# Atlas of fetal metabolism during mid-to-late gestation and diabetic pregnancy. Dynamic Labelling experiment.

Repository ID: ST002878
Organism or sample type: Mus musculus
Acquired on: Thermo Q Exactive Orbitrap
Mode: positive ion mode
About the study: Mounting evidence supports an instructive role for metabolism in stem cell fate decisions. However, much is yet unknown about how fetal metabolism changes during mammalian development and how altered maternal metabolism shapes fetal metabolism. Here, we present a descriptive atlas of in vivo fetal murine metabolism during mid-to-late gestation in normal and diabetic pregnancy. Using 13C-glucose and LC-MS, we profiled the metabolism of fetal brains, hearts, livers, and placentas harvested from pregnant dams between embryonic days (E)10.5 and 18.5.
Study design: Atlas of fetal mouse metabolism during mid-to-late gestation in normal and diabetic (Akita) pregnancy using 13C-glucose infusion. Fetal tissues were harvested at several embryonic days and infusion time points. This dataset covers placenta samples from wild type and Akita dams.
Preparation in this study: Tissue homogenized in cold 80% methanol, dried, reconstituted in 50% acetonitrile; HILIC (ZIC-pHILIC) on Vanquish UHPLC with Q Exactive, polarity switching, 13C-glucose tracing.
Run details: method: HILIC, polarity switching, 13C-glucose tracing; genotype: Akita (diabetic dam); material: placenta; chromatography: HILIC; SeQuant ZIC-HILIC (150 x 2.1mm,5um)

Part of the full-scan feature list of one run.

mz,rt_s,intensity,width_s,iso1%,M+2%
377.1440,193,1.0e4,29,-,-
327.0766,193,6.2e3,78,-,-
211.9958,193,6.0e3,20,-,-
298.1637,193,4.9e3,26,-,-
103.0543,196,7.1e4,13,-,-
310.1636,196,2.4e4,42,17,-
212.0838,196,1.4e4,48,-,-
631.8009,196,8.5e3,23,-,-
253.0923,196,7.8e3,13,-,-
112.8956,196,7.6e3,35,-,-
96.9220,196,6.6e3,36,-,-
245.1124,196,5.6e3,16,-,-
116.0616,196,5.4e3,41,-,-
316.1741,196,4.8e3,45,-,-
212.1271,196,4.8e3,38,-,-
89.0794,196,4.3e3,19,-,-
264.1253,196,4.0e3,13,-,-
113.0345,199,3.3e4,19,-,-
156.9980,199,1.2e4,16,-,-
312.1291,199,7.2e3,26,-,-
227.0283,199,6.2e3,13,-,-
144.9926,199,5.8e3,29,-,-
279.0789,199,4.4e3,19,-,-
198.1483,199,3.8e3,45,-,-
274.1637,202,5.0e4,48,-,-
160.1328,202,3.4e4,32,-,-
257.1124,202,1.5e4,28,-,-
120.0760,202,1.2e4,19,-,-
214.1431,202,1.1e4,38,-,-
216.0657,202,6.4e3,35,-,-
180.0320,202,5.5e3,16,-,-
289.0321,206,1.0e4,19,-,-
251.0765,206,7.2e3,22,-,-
224.0730,206,6.8e3,22,-,-
72.0449,206,6.0e3,55,-,-
112.0994,206,5.3e3,45,-,-
87.0444,206,3.5e3,23,-,-
256.1169,209,8.0e4,38,14,-
120.0655,209,2.3e4,59,-,-
261.1200,209,9.4e3,98,-,-
